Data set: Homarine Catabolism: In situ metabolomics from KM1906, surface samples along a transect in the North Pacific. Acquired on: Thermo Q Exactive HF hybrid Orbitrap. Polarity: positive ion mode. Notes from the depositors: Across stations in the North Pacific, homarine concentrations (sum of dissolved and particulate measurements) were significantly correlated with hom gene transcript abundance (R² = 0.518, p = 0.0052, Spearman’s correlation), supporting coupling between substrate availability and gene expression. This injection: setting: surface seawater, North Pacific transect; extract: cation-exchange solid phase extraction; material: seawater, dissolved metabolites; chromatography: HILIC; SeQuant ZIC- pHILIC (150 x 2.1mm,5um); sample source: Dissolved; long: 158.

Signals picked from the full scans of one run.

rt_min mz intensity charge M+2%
15.10 421.874 1.5e4 - -
15.10 314.147 1.4e4 - -
15.12 77.039 3.4e4 - -
15.12 178.986 2.6e4 - -
15.12 139.988 2.4e4 - -
15.12 107.967 1.8e4 - -
15.12 369.135 1.6e4 - -
15.12 128.082 1.5e4 - -
15.13 75.094 1.9e4 - -
15.13 230.916 1.7e4 - -
15.15 207.018 2.4e4 - -
15.15 129.957 1.4e4 - -
15.17 124.041 2.0e4 - -
15.17 164.971 1.5e4 - -
15.20 97.085 1.7e4 - -
15.20 240.884 1.6e4 - -
15.20 173.081 1.4e4 - -
15.23 379.903 1.6e4 - -
15.24 212.212 1.7e4 - -
15.26 213.278 1.5e4 - -
15.26 129.091 1.4e4 - -
15.33 360.181 1.8e4 - -
15.34 358.201 1.4e4 - -
15.36 582.839 3.1e4 - -
15.39 142.086 1.5e4 - -
15.40 604.821 1.5e4 - -
15.40 230.248 1.4e4 - -
15.40 304.175 1.4e4 - -
15.40 471.936 1.4e4 - -
15.40 101.035 1.4e4 - -
15.42 354.051 1.7e4 - -
15.42 288.290 1.5e4 - -
15.43 124.041 1.7e4 - -
15.45 381.881 1.9e4 - -
15.47 447.347 1.4e4 - -
15.48 174.113 1.7e4 - -
15.52 295.973 2.2e4 - -
15.52 157.123 1.5e4 - -
15.53 393.958 2.3e4 - -
15.53 104.107 1.6e4 - -
15.53 678.827 1.5e4 - -
15.53 169.086 1.4e4 - -
15.55 209.154 1.6e4 - -
15.58 212.165 1.7e4 - -
15.58 130.061 1.4e4 - -
15.59 435.951 2.4e4 - -
15.59 591.923 1.6e4 - -
15.59 521.876 1.4e4 - -
15.59 184.133 1.4e4 - -
15.61 93.045 2.0e4 - -
15.61 583.838 1.7e4 - -
15.61 366.918 1.4e4 - -
15.63 109.076 1.6e4 - -
15.63 243.937 1.4e4 - -
15.64 581.843 1.9e4 - -
15.64 227.281 1.6e4 - -
15.64 228.105 1.5e4 - -
15.64 162.985 1.4e4 - -
15.66 77.039 3.6e4 - -
15.66 440.906 3.2e4 - -
15.67 244.933 4.3e4 - -
15.69 573.913 2.1e4 - -
15.69 513.946 2.0e4 - -
15.69 595.882 1.8e4 - -
15.70 522.873 3.1e4 - -
15.70 600.850 2.6e4 - -
15.70 470.938 2.4e4 - -
15.70 156.991 2.1e4 - -
15.73 314.147 1.4e4 - -
15.77 124.040 1.6e4 - -
15.78 171.102 1.8e4 - -
15.78 127.087 1.6e4 - -
15.80 475.894 2.9e4 - -
15.80 501.889 1.5e4 - -
15.80 503.865 1.4e4 - -
15.81 469.939 6.1e4 - -
15.81 552.871 2.5e4 - -
15.81 495.935 2.4e4 - -
15.81 547.916 1.6e4 - -
15.83 517.905 1.6e4 - -
15.83 580.862 1.4e4 - -
15.86 390.965 4.2e4 - -
15.86 458.914 1.4e4 - -
15.86 674.856 1.4e4 - -
15.89 120.081 1.8e4 - -
15.91 69.045 2.8e4 - -
15.91 97.051 1.9e4 - -
15.92 60.058 3.2e4 - -
15.94 443.899 1.9e4 - -
15.94 136.076 1.7e4 - -
15.94 107.061 1.7e4 - -
15.94 416.862 1.5e4 - -
15.95 71.050 1.7e4 - -
15.97 596.879 2.8e4 - -
15.97 136.112 1.5e4 - -
15.97 106.066 1.5e4 - -
15.99 227.280 1.7e4 - -
15.99 84.058 1.6e4 - -
15.99 354.052 1.4e4 - -
16.00 77.039 3.4e4 - -
